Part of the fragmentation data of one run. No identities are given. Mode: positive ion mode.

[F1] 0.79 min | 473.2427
(229.1544 | 100)
(245.0956 | 37)
(181.0952 | 34)
(231.1699 | 25)
(230.1593 | 11)
(227.1068 | 9)
(229.1100 | 9)
(262.1049 | 8)
(247.1246 | 7)
(473.2458 | 7)
(471.2501 | 6)
(199.1082 | 6)
(182.1011 | 5)
(227.0690 | 5)
(203.1073 | 4)
(454.2262 | 4)
(244.1165 | 4)
(230.1093 | 4)
(244.0885 | 4)
(147.0757 | 4)
(201.1174 | 4)
(244.1288 | 4)
(215.1346 | 4)
(213.1588 | 3)
(208.1085 | 3)
(232.1566 | 3)
(110.0689 | 3)
(246.0956 | 3)

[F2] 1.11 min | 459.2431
(245.1136 | 100)
(230.1135 | 30)
(459.2451 | 19)
(244.1301 | 19)
(246.1155 | 18)
(187.1081 | 7)
(253.1121 | 7)
(201.1198 | 6)
(234.1100 | 6)
(215.1419 | 5)
(129.0993 | 4)
(205.0953 | 4)
(231.0950 | 4)
(229.1177 | 4)
(171.1087 | 3)
(240.1330 | 3)
(189.0787 | 3)
(197.0961 | 3)
(185.1641 | 3)
(229.1569 | 3)
(147.0751 | 3)
(227.1013 | 3)
(183.1183 | 3)
(216.1411 | 3)
(187.1511 | 3)
(254.1508 | 3)
(235.1004 | 3)
(258.1502 | 3)

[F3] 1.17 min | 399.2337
(399.2341 | 100)
(188.0713 | 15)
(205.1008 | 10)
(175.1178 | 10)
(158.0929 | 9)
(197.1278 | 8)
(225.1242 | 4)
(112.0863 | 3)
(198.1332 | 2)
(271.1699 | 2)
(159.0678 | 2)
(189.0769 | 2)
(148.0571 | 2)
(159.0924 | 2)
(235.0953 | 2)
(209.0886 | 2)
(382.2098 | 2)
(244.1333 | 2)
(215.1405 | 2)
(363.1659 | 2)
(320.2065 | 2)
(322.2097 | 2)
(102.0773 | 2)
(162.0789 | 1)
(315.1265 | 1)
(285.0808 | 1)
(173.0910 | 1)
(206.0994 | 1)

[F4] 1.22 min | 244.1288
(244.1276 | 100)
(112.0900 | 20)
(175.1179 | 19)
(181.0958 | 18)
(84.0831 | 17)
(147.0736 | 16)
(86.0956 | 15)
(88.0418 | 14)
(113.1068 | 14)
(242.1412 | 13)
(186.0738 | 13)
(158.0926 | 13)
(123.0914 | 12)
(167.0734 | 12)
(148.0806 | 12)
(209.0631 | 11)
(215.1038 | 11)
(201.1257 | 11)
(241.1339 | 10)
(216.1242 | 10)
(134.0443 | 10)
(183.0918 | 10)
(158.1158 | 9)
(220.1817 | 9)
(147.1033 | 9)
(150.1331 | 9)
(217.0962 | 9)
(169.1063 | 9)

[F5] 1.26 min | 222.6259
(173.1272 | 100)
(130.0479 | 77)
(201.1215 | 63)
(115.0874 | 28)
(97.9908 | 27)
(102.0522 | 25)
(129.1017 | 21)
(185.0954 | 21)
(184.0775 | 19)
(176.1217 | 19)
(185.1668 | 19)
(213.1590 | 19)
(174.1351 | 18)
(183.1521 | 18)
(199.1480 | 18)
(133.0318 | 16)
(165.0976 | 16)
(99.0051 | 16)
(86.0909 | 15)
(157.0742 | 15)
(204.0742 | 15)
(213.0747 | 13)
(175.0789 | 12)
(221.0860 | 12)
(207.1527 | 11)
(202.1196 | 11)
(115.0150 | 9)
(173.0670 | 9)

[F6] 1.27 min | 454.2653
(215.1383 | 100)
(454.2627 | 99)
(244.1270 | 78)
(211.1092 | 26)
(228.1347 | 22)
(240.1329 | 18)
(436.2199 | 14)
(229.1512 | 14)
(229.1196 | 14)
(129.1008 | 10)
(230.1103 | 9)
(216.1374 | 9)
(337.1856 | 8)
(180.0758 | 8)
(183.1135 | 7)
(227.0984 | 7)
(437.2119 | 6)
(235.1085 | 6)
(169.1342 | 5)
(188.0678 | 5)
(294.1160 | 5)
(247.1049 | 5)
(357.2192 | 5)
(288.1393 | 5)
(408.2320 | 5)
(307.1387 | 5)
(84.0807 | 5)
(227.1149 | 5)

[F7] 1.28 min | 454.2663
(454.2657 | 100)
(215.1370 | 83)
(244.1296 | 78)
(211.1076 | 32)
(216.1439 | 23)
(229.1176 | 23)
(240.1293 | 22)
(228.1330 | 20)
(180.0766 | 19)
(229.1498 | 17)
(245.1258 | 13)
(437.2269 | 11)
(254.1542 | 10)
(225.0890 | 9)
(212.1096 | 9)
(183.1151 | 9)
(116.0682 | 8)
(129.1015 | 7)
(337.1833 | 6)
(147.0784 | 6)
(216.1138 | 6)
(323.1355 | 6)
(176.0798 | 5)
(115.0840 | 5)
(187.1051 | 5)
(307.1264 | 5)
(330.1888 | 5)
(320.1342 | 5)

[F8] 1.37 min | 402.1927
(148.0590 | 100)
(332.1478 | 67)
(235.0895 | 54)
(373.1691 | 39)
(400.2352 | 27)
(230.1481 | 23)
(173.0917 | 23)
(130.0466 | 22)
(314.1314 | 22)
(203.1004 | 21)
(102.0562 | 18)
(183.1195 | 17)
(245.0741 | 17)
(393.1917 | 17)
(400.1956 | 15)
(84.0784 | 15)
(187.1000 | 14)
(227.0646 | 14)
(230.1168 | 12)
(185.1267 | 12)
(344.1484 | 12)
(258.1446 | 11)
(201.1209 | 11)
(241.1186 | 10)
(327.1679 | 10)
(244.1311 | 10)
(326.1343 | 10)
(333.1428 | 10)

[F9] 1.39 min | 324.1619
(272.1341 | 100)
(229.1497 | 40)
(183.1446 | 30)
(200.1477 | 22)
(273.1320 | 16)
(301.1033 | 12)
(271.1550 | 12)
(227.1165 | 11)
(301.1611 | 9)
(153.1065 | 8)
(162.0887 | 8)
(230.1597 | 8)
(184.1552 | 8)
(132.1018 | 7)
(114.0757 | 7)
(219.1064 | 7)
(152.0463 | 6)
(164.0824 | 6)
(250.1187 | 6)
(87.0882 | 6)
(185.0810 | 6)
(213.0707 | 5)
(199.0641 | 5)
(227.1712 | 5)
(88.0391 | 5)
(177.1022 | 5)
(307.0082 | 5)
(121.0647 | 5)

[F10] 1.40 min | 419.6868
(244.1312 | 100)
(157.1340 | 79)
(148.0570 | 79)
(271.0915 | 68)
(110.0712 | 44)
(244.1694 | 43)
(417.2444 | 41)
(226.1168 | 41)
(203.1043 | 38)
(373.1721 | 37)
(219.1268 | 36)
(195.1149 | 34)
(300.1557 | 33)
(191.1021 | 32)
(102.0576 | 32)
(173.1373 | 31)
(185.1239 | 29)
(245.1297 | 29)
(274.1268 | 28)
(299.1548 | 28)
(400.1556 | 27)
(241.0616 | 27)
(272.0947 | 27)
(271.1272 | 26)
(211.1425 | 26)
(293.1197 | 26)
(136.0760 | 25)
(155.0763 | 25)

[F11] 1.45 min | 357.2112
(357.2121 | 100)
(169.0955 | 40)
(268.1653 | 37)
(183.1115 | 31)
(242.1396 | 28)
(229.1111 | 26)
(355.1986 | 25)
(199.1840 | 24)
(173.0863 | 21)
(224.0789 | 20)
(129.1044 | 20)
(183.1475 | 20)
(240.1769 | 19)
(147.0819 | 19)
(217.1392 | 19)
(133.0630 | 19)
(195.0716 | 17)
(220.1150 | 17)
(164.0943 | 17)
(203.1342 | 16)
(286.1786 | 16)
(197.1278 | 16)
(228.1467 | 15)
(242.0831 | 15)
(150.0807 | 15)
(355.1111 | 14)
(337.1866 | 14)
(128.0812 | 14)

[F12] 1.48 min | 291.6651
(215.1395 | 100)
(129.1034 | 70)
(247.1080 | 70)
(247.1515 | 67)
(158.0585 | 54)
(240.1328 | 54)
(129.0623 | 34)
(118.0866 | 31)
(254.1545 | 29)
(195.1072 | 25)
(173.0985 | 25)
(250.1244 | 22)
(283.1327 | 22)
(201.0917 | 21)
(227.1555 | 21)
(156.0778 | 20)
(245.1374 | 20)
(86.1052 | 20)
(187.0884 | 20)
(257.0807 | 20)
(110.0470 | 20)
(222.1247 | 19)
(143.1223 | 18)
(236.1350 | 18)
(223.1276 | 18)
(185.0501 | 18)
(216.1391 | 17)
(167.0834 | 17)

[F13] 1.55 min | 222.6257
(130.0498 | 100)
(173.1278 | 62)
(201.1241 | 28)
(115.0850 | 18)
(84.0440 | 13)
(88.0366 | 10)
(185.1649 | 9)
(213.1587 | 8)
(213.0884 | 8)
(178.0821 | 6)
(166.1138 | 6)
(98.9998 | 6)
(90.0441 | 5)
(185.1409 | 5)
(131.0416 | 5)
(174.1368 | 4)
(184.0963 | 4)
(166.0862 | 4)
(209.0944 | 4)
(214.1103 | 4)
(174.0769 | 4)
(168.0702 | 4)
(184.0693 | 4)
(112.1082 | 4)
(196.1293 | 4)
(199.1040 | 4)
(199.0557 | 3)
(167.0815 | 3)

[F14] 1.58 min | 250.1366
(120.0795 | 100)
(156.0747 | 85)
(219.1468 | 60)
(110.0717 | 49)
(235.1182 | 33)
(247.1434 | 26)
(178.0861 | 24)
(129.0975 | 20)
(184.1148 | 15)
(226.0285 | 13)
(126.0349 | 13)
(220.1416 | 13)
(104.0583 | 12)
(103.0522 | 12)
(187.1093 | 12)
(197.1251 | 12)
(224.1006 | 12)
(121.0808 | 11)
(199.1638 | 10)
(166.0531 | 10)
(103.0454 | 10)
(191.1196 | 10)
(121.9883 | 10)
(188.0669 | 10)
(237.1279 | 9)
(138.0736 | 9)
(170.0585 | 9)
(215.1067 | 9)

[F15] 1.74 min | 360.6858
(110.0725 | 100)
(360.6820 | 93)
(116.0702 | 86)
(235.1166 | 53)
(129.1040 | 42)
(244.1313 | 34)
(166.0600 | 32)
(234.1184 | 31)
(209.0919 | 28)
(176.1196 | 27)
(253.1295 | 25)
(199.1071 | 24)
(226.1124 | 24)
(221.1307 | 23)
(251.1446 | 22)
(223.1563 | 22)
(185.1246 | 20)
(116.0373 | 19)
(227.1747 | 18)
(118.0676 | 18)
(101.0732 | 18)
(215.1439 | 17)
(86.0921 | 17)
(347.1406 | 16)
(322.1871 | 15)
(197.1275 | 14)
(241.1546 | 14)
(248.1215 | 14)

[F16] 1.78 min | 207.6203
(130.0501 | 100)
(115.0900 | 36)
(84.0451 | 31)
(143.1073 | 19)
(199.1058 | 17)
(206.0997 | 17)
(166.1161 | 14)
(178.0570 | 12)
(206.0505 | 12)
(153.0620 | 11)
(189.0719 | 11)
(102.0570 | 11)
(116.0735 | 11)
(175.1078 | 11)
(101.0684 | 10)
(126.0892 | 9)
(152.1157 | 9)
(181.1021 | 9)
(161.0956 | 6)
(198.1059 | 5)
(195.1396 | 5)
(108.8800 | 3)
(187.0647 | 3)
(171.0866 | 2)

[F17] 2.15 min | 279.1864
(116.0707 | 100)
(230.1498 | 18)
(129.1005 | 13)
(117.0741 | 8)
(256.1656 | 8)
(279.1861 | 7)
(270.1765 | 4)
(197.1640 | 3)
(231.1001 | 3)
(213.1548 | 3)
(210.1574 | 3)
(86.0943 | 3)
(231.1559 | 3)
(84.0811 | 3)
(228.1691 | 3)
(185.1633 | 2)
(130.1061 | 2)
(238.1496 | 2)
(195.1143 | 2)
(183.1459 | 2)
(212.1385 | 2)
(120.0790 | 2)
(271.1855 | 2)
(130.0869 | 2)
(196.1203 | 2)
(229.1710 | 2)
(249.1698 | 2)
(227.1422 | 1)

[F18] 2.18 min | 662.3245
(662.3250 | 100)
(203.1033 | 73)
(244.1290 | 70)
(215.1396 | 61)
(660.3212 | 41)
(249.0955 | 40)
(306.1174 | 39)
(217.1152 | 39)
(300.1574 | 36)
(314.1694 | 30)
(659.3377 | 27)
(455.2077 | 26)
(229.1186 | 24)
(391.2066 | 23)
(419.2031 | 22)
(660.3912 | 18)
(301.1529 | 16)
(435.2279 | 16)
(245.1274 | 15)
(216.1416 | 12)
(366.1638 | 12)
(278.1262 | 11)
(223.0706 | 11)
(266.1193 | 10)
(243.1333 | 10)
(437.1815 | 10)
(463.2150 | 10)
(227.1063 | 9)

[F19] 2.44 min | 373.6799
(244.1655 | 100)
(259.0743 | 64)
(195.0743 | 37)
(167.0828 | 30)
(217.1337 | 25)
(132.1003 | 14)
(147.1130 | 13)
(245.1690 | 11)
(260.0759 | 11)
(226.1528 | 11)
(245.1283 | 10)
(171.1108 | 9)
(178.0494 | 9)
(315.1692 | 8)
(143.1191 | 8)
(129.1046 | 8)
(86.0962 | 7)
(356.1268 | 6)
(231.0842 | 6)
(264.1337 | 6)
(261.1245 | 5)
(218.1396 | 5)
(243.1325 | 5)
(180.1024 | 5)
(341.6829 | 4)
(120.0706 | 4)
(181.1004 | 4)
(227.1086 | 4)

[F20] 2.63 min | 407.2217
(217.1165 | 100)
(215.1357 | 30)
(187.0701 | 27)
(211.1430 | 23)
(183.1492 | 22)
(244.1280 | 21)
(243.1309 | 19)
(195.1127 | 18)
(286.1353 | 17)
(241.1147 | 15)
(312.1915 | 13)
(294.1843 | 13)
(359.1900 | 12)
(212.1494 | 12)
(169.1342 | 10)
(310.2077 | 9)
(318.1575 | 8)
(228.1717 | 8)
(227.1744 | 7)
(286.1025 | 7)
(245.1209 | 7)
(405.1360 | 7)
(197.1266 | 6)
(244.1690 | 6)
(184.1538 | 6)
(171.1069 | 6)
(258.1431 | 6)
(274.1341 | 6)

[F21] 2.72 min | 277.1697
(212.1041 | 100)
(86.0950 | 63)
(211.1418 | 40)
(167.0788 | 33)
(229.1506 | 24)
(183.1491 | 21)
(196.0626 | 20)
(166.0814 | 18)
(263.1428 | 17)
(254.1758 | 16)
(213.1096 | 15)
(215.1789 | 15)
(195.0803 | 14)
(133.1060 | 13)
(183.0800 | 13)
(230.1463 | 12)
(143.1245 | 11)
(184.1059 | 11)
(252.1174 | 11)
(87.0987 | 11)
(186.1159 | 11)
(160.0447 | 10)
(264.1251 | 10)
(264.1491 | 10)
(168.0879 | 9)
(210.1572 | 9)
(166.0522 | 8)
(130.0829 | 8)

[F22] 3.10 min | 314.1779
(217.1336 | 100)
(245.1281 | 71)
(86.0973 | 38)
(263.1381 | 30)
(246.1274 | 24)
(116.0755 | 23)
(118.0611 | 23)
(106.0437 | 22)
(245.0859 | 21)
(117.0766 | 20)
(179.1593 | 19)
(211.1521 | 19)
(127.0820 | 18)
(191.1064 | 17)
(236.1416 | 17)
(87.1022 | 16)
(120.0570 | 16)
(229.1540 | 15)
(166.0875 | 15)
(235.1468 | 15)
(283.1517 | 15)
(167.1160 | 15)
(155.0811 | 14)
(213.1131 | 14)
(252.1237 | 13)
(185.1657 | 13)
(298.1459 | 13)
(230.1575 | 11)

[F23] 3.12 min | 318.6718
(116.0698 | 100)
(233.1270 | 65)
(233.1627 | 61)
(261.1552 | 51)
(117.0715 | 31)
(120.0771 | 29)
(261.1311 | 26)
(262.1655 | 21)
(136.0670 | 20)
(317.1258 | 19)
(247.1362 | 16)
(236.0748 | 14)
(300.1544 | 14)
(119.0316 | 14)
(166.0928 | 14)
(244.0726 | 13)
(168.0278 | 12)
(229.1486 | 12)
(230.1589 | 12)
(241.0840 | 11)
(234.1713 | 9)
(103.0466 | 9)
(283.1252 | 9)
(211.1358 | 7)
(303.1442 | 7)
(275.1003 | 7)
(262.1290 | 5)
(234.1021 | 4)

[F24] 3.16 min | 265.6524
(155.0799 | 100)
(127.0839 | 74)
(86.0926 | 53)
(120.0767 | 47)
(215.0925 | 30)
(230.1562 | 29)
(115.0633 | 28)
(115.0776 | 27)
(239.1456 | 26)
(229.1585 | 26)
(128.0214 | 25)
(172.1026 | 25)
(256.1329 | 22)
(173.1129 | 21)
(217.1333 | 21)
(132.0980 | 16)
(233.0953 | 16)
(217.0936 | 15)
(109.0298 | 11)

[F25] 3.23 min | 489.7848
(326.2068 | 100)
(229.1533 | 51)
(173.1270 | 28)
(327.2103 | 25)
(116.0714 | 24)
(340.1597 | 21)
(226.1163 | 17)
(453.2382 | 16)
(201.1209 | 12)
(203.1015 | 10)
(230.1598 | 8)
(454.2468 | 7)
(437.2176 | 6)
(243.1112 | 5)
(244.1280 | 5)
(247.1538 | 4)
(174.1308 | 4)
(263.1348 | 4)
(200.1410 | 4)
(217.1172 | 4)
(341.1703 | 4)
(425.2397 | 4)
(202.1335 | 4)
(426.2349 | 4)
(228.1297 | 3)
(183.1502 | 3)
(198.1206 | 3)
(436.2169 | 3)

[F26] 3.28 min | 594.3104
(245.1122 | 100)
(317.1444 | 41)
(229.1560 | 32)
(318.1297 | 30)
(326.2033 | 29)
(215.1386 | 25)
(217.1308 | 18)
(300.1242 | 15)
(244.1278 | 15)
(263.1371 | 14)
(337.2217 | 14)
(116.0675 | 11)
(120.0808 | 11)
(365.1996 | 11)
(342.1778 | 10)
(195.1156 | 10)
(227.1057 | 9)
(183.1463 | 9)
(343.1846 | 8)
(198.1203 | 7)
(252.1385 | 7)
(216.1394 | 7)
(212.0972 | 7)
(366.2180 | 6)
(455.2713 | 6)
(230.1148 | 6)
(136.0722 | 6)
(235.1420 | 6)

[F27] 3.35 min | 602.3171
(600.3391 | 100)
(229.1527 | 75)
(602.3185 | 36)
(225.1230 | 28)
(197.1286 | 26)
(372.1915 | 25)
(331.1619 | 18)
(230.1137 | 16)
(342.2379 | 14)
(217.1334 | 13)
(199.1069 | 12)
(230.1562 | 12)
(120.0792 | 12)
(235.1420 | 11)
(263.1404 | 11)
(332.1470 | 10)
(360.1926 | 10)
(245.1320 | 10)
(227.0984 | 10)
(374.1677 | 10)
(337.2247 | 9)
(365.2140 | 8)
(599.3300 | 7)
(326.2109 | 6)
(373.1902 | 6)
(183.1456 | 6)
(274.1395 | 5)
(277.1562 | 5)

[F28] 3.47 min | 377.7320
(229.1525 | 100)
(282.1939 | 21)
(290.1372 | 17)
(230.1529 | 16)
(263.1391 | 13)
(234.1209 | 9)
(116.0695 | 9)
(362.2133 | 9)
(183.1530 | 9)
(296.1872 | 8)
(266.1692 | 6)
(195.1439 | 5)
(265.1674 | 5)
(283.2047 | 5)
(361.1962 | 5)
(197.0971 | 5)
(223.1424 | 5)
(197.1299 | 5)
(343.2092 | 5)
(155.0602 | 4)
(171.1337 | 4)
(132.1064 | 4)
(363.2559 | 4)
(206.1236 | 4)
(227.1250 | 4)
(139.0745 | 4)
(295.1866 | 4)
(300.1436 | 4)

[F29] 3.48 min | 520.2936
(259.1267 | 100)
(199.1454 | 23)
(260.1316 | 17)
(171.1489 | 15)
(215.1388 | 13)
(245.1300 | 12)
(342.1819 | 10)
(217.1337 | 10)
(229.1538 | 10)
(455.2612 | 9)
(241.1194 | 7)
(116.0720 | 7)
(195.1108 | 6)
(244.1395 | 6)
(186.1240 | 6)
(229.1301 | 6)
(167.1172 | 5)
(162.0726 | 5)
(472.2937 | 5)
(358.2114 | 5)
(136.0738 | 5)
(227.1026 | 5)
(421.2296 | 5)
(212.1292 | 4)
(213.1157 | 4)
(359.2076 | 4)
(120.0787 | 4)
(343.1773 | 4)

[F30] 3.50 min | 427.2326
(229.1528 | 100)
(427.2322 | 76)
(298.1145 | 64)
(86.0964 | 59)
(116.0736 | 41)
(231.1099 | 36)
(211.1283 | 33)
(215.1385 | 33)
(116.0595 | 33)
(282.1618 | 29)
(294.1626 | 27)
(312.1642 | 26)
(323.1714 | 26)
(360.1956 | 26)
(247.1319 | 25)
(316.1772 | 25)
(166.0882 | 24)
(211.1511 | 24)
(280.1367 | 24)
(298.1775 | 24)
(326.1962 | 24)
(183.1525 | 24)
(251.1307 | 23)
(197.1196 | 23)
(199.1065 | 23)
(156.1416 | 22)
(167.0767 | 22)
(397.2404 | 22)

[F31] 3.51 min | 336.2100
(120.0809 | 100)
(132.1019 | 99)
(171.1486 | 53)
(199.1430 | 42)
(86.0962 | 32)
(195.1122 | 20)
(167.1165 | 17)
(296.1953 | 15)
(217.1316 | 14)
(314.1823 | 14)
(279.1684 | 13)
(121.0843 | 12)
(172.1512 | 11)
(133.1030 | 9)
(245.1299 | 9)
(183.1310 | 8)
(197.1264 | 8)
(212.1393 | 8)
(294.1834 | 6)
(126.0533 | 5)
(200.1502 | 4)
(280.1700 | 4)
(246.1298 | 4)
(297.1999 | 4)
(315.1880 | 4)
(98.0591 | 4)
(168.1205 | 3)
(266.1873 | 3)

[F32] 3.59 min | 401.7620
(229.1539 | 100)
(251.1503 | 28)
(364.2349 | 22)
(230.1570 | 12)
(376.1983 | 9)
(234.1213 | 7)
(166.0565 | 6)
(233.1341 | 5)
(178.1298 | 5)
(183.1489 | 4)
(252.1501 | 3)
(365.2411 | 3)
(261.1410 | 3)
(279.1476 | 3)
(110.0712 | 3)
(356.1609 | 3)
(336.2125 | 3)
(324.2204 | 3)
(244.1287 | 3)
(223.1458 | 2)
(211.1469 | 2)
(191.1345 | 2)
(86.0958 | 2)
(310.2175 | 2)
(231.1617 | 2)
(364.1487 | 2)
(229.0891 | 2)
(280.1490 | 2)

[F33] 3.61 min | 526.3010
(526.3015 | 100)
(229.1529 | 25)
(312.1674 | 22)
(171.0883 | 22)
(215.1359 | 20)
(395.2266 | 19)
(227.1515 | 18)
(245.1286 | 14)
(413.2174 | 14)
(244.1318 | 13)
(216.1396 | 9)
(284.1758 | 8)
(268.1444 | 7)
(313.1803 | 7)
(230.1575 | 7)
(116.0676 | 7)
(181.0972 | 6)
(233.1445 | 6)
(524.2860 | 6)
(217.0867 | 5)
(326.1954 | 5)
(376.2296 | 5)
(199.0816 | 5)
(158.0765 | 5)
(215.0887 | 5)
(217.1322 | 5)
(184.1012 | 5)
(360.1895 | 5)

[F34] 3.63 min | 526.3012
(526.3033 | 100)
(229.1508 | 53)
(215.1359 | 44)
(158.0858 | 25)
(395.2209 | 25)
(312.1641 | 24)
(413.2188 | 22)
(183.1462 | 18)
(524.2712 | 17)
(284.1774 | 15)
(227.1524 | 13)
(171.0961 | 13)
(264.1354 | 12)
(267.1451 | 11)
(171.0816 | 11)
(263.1334 | 10)
(296.1360 | 10)
(270.1371 | 10)
(155.0834 | 9)
(360.1937 | 9)
(245.1283 | 9)
(396.2336 | 9)
(244.1235 | 9)
(236.1457 | 8)
(295.1452 | 8)
(494.2220 | 8)
(169.0815 | 8)
(185.0911 | 7)

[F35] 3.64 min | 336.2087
(132.1037 | 100)
(120.0763 | 94)
(171.1434 | 54)
(314.1803 | 54)
(86.0978 | 39)
(266.1322 | 35)
(296.2029 | 27)
(279.1725 | 27)
(292.1637 | 26)
(200.1517 | 25)
(334.1649 | 25)
(130.1086 | 25)
(112.0880 | 23)
(230.0173 | 22)
(253.0957 | 22)
(227.0816 | 20)
(163.0561 | 19)
(217.1293 | 19)
(218.1304 | 19)
(107.0723 | 17)
(229.1505 | 16)
(116.0463 | 15)
(238.1521 | 15)
(167.1208 | 14)
(267.1438 | 13)
(244.1386 | 13)
(287.1361 | 11)
(245.1362 | 10)

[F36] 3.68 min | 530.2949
(229.1539 | 100)
(530.2967 | 41)
(120.0806 | 25)
(223.1057 | 21)
(183.1455 | 16)
(245.1101 | 12)
(199.1372 | 12)
(244.1212 | 9)
(211.1389 | 9)
(244.1317 | 9)
(213.1610 | 9)
(110.0677 | 9)
(197.1249 | 9)
(217.1298 | 9)
(230.1601 | 9)
(116.0721 | 9)
(181.0950 | 9)
(213.1193 | 8)
(215.1291 | 8)
(243.0766 | 8)
(376.2210 | 8)
(309.1997 | 8)
(462.2362 | 8)
(246.1399 | 8)
(243.1394 | 7)
(155.0760 | 7)
(316.1732 | 7)
(229.0878 | 7)

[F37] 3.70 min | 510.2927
(282.1453 | 100)
(395.2306 | 75)
(116.0696 | 28)
(229.1598 | 18)
(367.2314 | 17)
(244.1339 | 13)
(245.1138 | 12)
(284.1533 | 11)
(396.2212 | 11)
(157.0946 | 10)
(283.1347 | 10)
(254.1568 | 9)
(183.1462 | 8)
(397.2415 | 8)
(102.0596 | 7)
(213.1602 | 7)
(326.2077 | 7)
(230.1141 | 6)
(367.2049 | 6)
(185.0701 | 6)
(298.0938 | 6)
(317.1175 | 6)
(318.2373 | 5)
(240.0773 | 5)
(396.1570 | 5)
(180.0438 | 5)
(294.1351 | 5)
(215.1335 | 5)

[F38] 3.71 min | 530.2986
(229.1541 | 100)
(215.1419 | 40)
(530.2983 | 35)
(116.0709 | 22)
(244.1251 | 11)
(348.1937 | 11)
(230.1610 | 10)
(245.1271 | 10)
(213.1591 | 9)
(229.1206 | 8)
(183.1516 | 7)
(325.1727 | 7)
(226.1152 | 7)
(216.1477 | 7)
(169.1335 | 6)
(211.1474 | 6)
(239.1822 | 6)
(230.1070 | 6)
(217.1304 | 5)
(120.0830 | 5)
(436.2137 | 5)
(195.1124 | 5)
(147.0771 | 5)
(328.1518 | 5)
(127.0870 | 5)
(284.1519 | 5)
(274.1596 | 5)
(173.1264 | 4)

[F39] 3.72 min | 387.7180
(229.1526 | 100)
(230.1557 | 12)
(116.0686 | 11)
(257.1418 | 9)
(186.0930 | 7)
(228.1127 | 7)
(171.1522 | 6)
(183.1394 | 5)
(203.1179 | 5)
(386.1846 | 5)
(197.1088 | 5)
(302.1396 | 5)
(195.0932 | 4)
(215.1194 | 4)
(112.0861 | 4)
(119.0873 | 4)
(303.1499 | 4)
(132.1013 | 4)
(152.0834 | 4)
(215.1344 | 4)
(313.1429 | 4)
(264.2057 | 4)
(244.1545 | 4)
(123.1144 | 3)
(237.1317 | 3)
(342.1782 | 3)
(86.1021 | 3)
(140.0413 | 3)

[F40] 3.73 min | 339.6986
(212.1183 | 100)
(116.0705 | 59)
(325.1998 | 22)
(213.1206 | 21)
(105.0317 | 11)
(185.1094 | 11)
(223.0837 | 10)
(229.1513 | 9)
(308.1806 | 8)
(280.1781 | 7)
(240.1129 | 7)
(280.2019 | 7)
(195.0937 | 7)
(86.0983 | 6)
(230.0654 | 6)
(183.1472 | 5)
(237.1311 | 5)
(105.0151 | 5)
(166.0976 | 5)
(260.0967 | 5)
(127.0870 | 4)
(197.1093 | 4)
(284.1257 | 4)
(214.1160 | 4)
(155.0784 | 4)
(244.1270 | 4)
(131.0435 | 4)
(87.0966 | 4)

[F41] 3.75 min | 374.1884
(174.1265 | 100)
(263.1385 | 88)
(116.0706 | 80)
(231.1482 | 35)
(259.1414 | 30)
(106.0645 | 29)
(217.1282 | 18)
(136.0804 | 14)
(330.1669 | 14)
(233.1331 | 13)
(118.0660 | 9)
(261.1383 | 9)
(159.0922 | 7)
(279.1409 | 7)
(147.0765 | 6)
(252.1336 | 6)
(229.1524 | 6)
(262.1288 | 6)
(121.0629 | 6)
(263.0949 | 5)
(120.0557 | 5)
(207.7653 | 5)
(301.6725 | 5)
(160.1211 | 5)
(224.1372 | 5)
(260.1169 | 5)
(264.1507 | 5)
(97.0622 | 5)

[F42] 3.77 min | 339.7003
(212.1152 | 100)
(116.0710 | 41)
(240.1068 | 39)
(195.0860 | 35)
(223.0875 | 29)
(185.1022 | 26)
(325.2205 | 25)
(227.1184 | 22)
(280.1835 | 19)
(312.1935 | 19)
(202.1083 | 18)
(178.1236 | 18)
(212.0593 | 17)
(186.1098 | 16)
(182.0500 | 15)
(193.1285 | 14)
(326.2025 | 14)
(282.1752 | 14)
(338.1525 | 13)
(197.0986 | 13)
(206.0587 | 12)
(193.0991 | 12)
(264.1351 | 12)
(214.1199 | 12)
(228.1198 | 12)
(241.1201 | 12)
(223.2085 | 11)
(244.1190 | 11)

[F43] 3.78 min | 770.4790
(473.2751 | 100)
(770.4847 | 66)
(245.1259 | 32)
(474.2819 | 24)
(624.3682 | 23)
(344.1828 | 21)
(376.2134 | 19)
(230.1128 | 17)
(360.1888 | 15)
(296.2001 | 15)
(475.2763 | 14)
(229.1601 | 14)
(409.1965 | 13)
(217.1361 | 13)
(227.0967 | 12)
(215.1326 | 12)
(252.1393 | 12)
(244.1309 | 12)
(342.1797 | 12)
(572.3412 | 12)
(211.1483 | 11)
(527.2720 | 10)
(263.1266 | 10)
(183.1467 | 10)
(199.1400 | 10)
(767.3851 | 10)
(375.1649 | 9)
(365.2209 | 9)

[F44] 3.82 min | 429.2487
(429.2513 | 100)
(298.1755 | 63)
(227.1497 | 28)
(215.1413 | 25)
(316.1656 | 24)
(299.1782 | 20)
(312.1705 | 16)
(144.0807 | 15)
(116.0703 | 15)
(294.0986 | 12)
(273.1193 | 11)
(339.2040 | 11)
(351.1752 | 11)
(228.1561 | 11)
(284.0844 | 11)
(171.0685 | 10)
(130.0422 | 10)
(343.1971 | 10)
(235.1371 | 10)
(245.1838 | 10)
(392.2099 | 10)
(158.0821 | 10)
(286.1747 | 10)
(199.1354 | 9)
(260.0892 | 9)
(132.0867 | 9)
(239.1413 | 9)
(243.1324 | 9)

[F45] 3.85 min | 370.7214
(244.1284 | 100)
(301.1895 | 44)
(160.1141 | 36)
(245.1313 | 31)
(227.0965 | 30)
(273.1862 | 22)
(169.1402 | 21)
(269.1227 | 14)
(161.1128 | 14)
(115.0849 | 13)
(167.0611 | 13)
(274.2095 | 13)
(288.1410 | 12)
(132.1092 | 11)
(201.0844 | 11)
(223.1834 | 11)
(176.0675 | 11)
(196.0982 | 11)
(254.0528 | 10)
(279.1356 | 10)
(255.1130 | 10)
(332.1493 | 10)
(251.1551 | 9)
(156.1387 | 9)
(175.1336 | 9)
(229.0988 | 9)
(302.1815 | 9)
(269.1942 | 9)

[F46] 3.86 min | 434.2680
(132.1009 | 100)
(395.2677 | 95)
(169.1338 | 72)
(296.1936 | 70)
(197.1288 | 63)
(86.0986 | 38)
(297.2031 | 35)
(367.2695 | 32)
(396.2657 | 30)
(393.2460 | 23)
(116.0688 | 21)
(295.1899 | 17)
(279.1745 | 17)
(229.1292 | 16)
(342.1782 | 16)
(195.1204 | 15)
(198.1255 | 15)
(217.1329 | 13)
(120.0804 | 12)
(283.1364 | 12)
(296.1457 | 12)
(261.1186 | 12)
(195.0703 | 11)
(195.1031 | 11)
(393.1718 | 11)
(391.2404 | 11)
(188.0581 | 10)
(170.1401 | 10)

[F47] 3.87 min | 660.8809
(344.1812 | 100)
(245.1095 | 48)
(229.1530 | 46)
(395.2609 | 39)
(227.1039 | 39)
(376.1960 | 35)
(296.1895 | 33)
(345.1800 | 31)
(383.2204 | 29)
(197.1238 | 29)
(230.1088 | 28)
(244.1317 | 26)
(283.1060 | 20)
(169.1336 | 19)
(472.2924 | 19)
(511.2552 | 18)
(217.1304 | 18)
(233.1308 | 17)
(326.2041 | 16)
(659.3497 | 15)
(287.1523 | 15)
(536.2642 | 15)
(247.1134 | 14)
(627.3453 | 14)
(229.1176 | 13)
(209.0885 | 12)
(261.1220 | 12)
(287.1131 | 12)

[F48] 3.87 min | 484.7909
(229.1545 | 100)
(132.0981 | 56)
(279.1702 | 48)
(298.1761 | 40)
(116.0680 | 37)
(215.1359 | 37)
(171.1127 | 37)
(245.1601 | 34)
(154.0858 | 31)
(397.2558 | 30)
(257.1253 | 26)
(133.0659 | 25)
(211.1454 | 24)
(197.1320 | 23)
(250.0773 | 23)
(244.1325 | 22)
(374.1890 | 22)
(326.1849 | 21)
(398.2315 | 21)
(216.1121 | 20)
(230.1518 | 20)
(167.1194 | 20)
(346.2087 | 20)
(211.1262 | 19)
(254.0111 | 18)
(280.1784 | 18)
(166.0857 | 18)
(188.1334 | 18)

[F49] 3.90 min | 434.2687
(132.1012 | 100)
(197.1227 | 43)
(116.0725 | 27)
(279.1728 | 25)
(296.1994 | 23)
(230.1118 | 20)
(266.1644 | 20)
(324.2219 | 18)
(176.0188 | 17)
(152.0694 | 16)
(264.1505 | 16)
(396.2840 | 16)
(116.0212 | 15)
(263.1319 | 15)
(192.0730 | 15)
(396.2642 | 15)
(212.1404 | 14)
(235.0899 | 14)
(291.1383 | 14)
(376.2385 | 14)
(221.1019 | 13)
(86.0737 | 13)
(237.0454 | 13)
(227.0837 | 13)
(296.1778 | 13)
(229.1562 | 12)
(230.1534 | 12)
(267.1149 | 12)

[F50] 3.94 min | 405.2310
(244.1284 | 100)
(243.1513 | 20)
(227.1128 | 16)
(147.0782 | 16)
(370.2099 | 15)
(342.2229 | 14)
(239.1695 | 12)
(324.2041 | 12)
(116.0688 | 11)
(336.2255 | 11)
(245.1258 | 11)
(212.1896 | 10)
(229.1333 | 9)
(195.1468 | 9)
(391.2618 | 8)
(363.3645 | 8)
(370.1471 | 8)
(159.0650 | 8)
(186.0844 | 8)
(247.1058 | 8)
(223.1443 | 7)
(86.0993 | 7)
(343.2215 | 7)
(291.1736 | 7)
(370.1759 | 7)
(226.2091 | 6)
(194.1194 | 6)
(224.1404 | 6)

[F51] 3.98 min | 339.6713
(325.1399 | 100)
(116.0729 | 66)
(258.0579 | 35)
(326.1452 | 20)
(212.0557 | 15)
(244.1494 | 14)
(259.0614 | 13)
(95.0266 | 12)
(258.1608 | 12)
(113.0391 | 11)
(231.1217 | 11)
(118.0956 | 11)
(257.0732 | 11)
(228.0981 | 10)
(240.0507 | 10)
(259.1241 | 10)
(217.1536 | 10)
(231.0947 | 10)
(314.1209 | 9)
(301.1751 | 8)
(283.0963 | 7)
(296.2589 | 7)
(120.0803 | 7)
(161.0754 | 7)
(231.0705 | 6)
(277.1167 | 6)
(309.1429 | 6)
(240.1157 | 6)

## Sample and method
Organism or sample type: Staphylococcus epidermidis
Instrument: maXis
Preparation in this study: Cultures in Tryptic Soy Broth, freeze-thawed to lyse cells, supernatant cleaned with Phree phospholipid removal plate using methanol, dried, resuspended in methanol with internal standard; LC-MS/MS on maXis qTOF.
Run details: setting: healthy human skin isolate; extract: methanol; material: bacterial culture supernatant extract; medium: Tryptic Soy Broth
Title: Staphylococcus healthy skin isolates
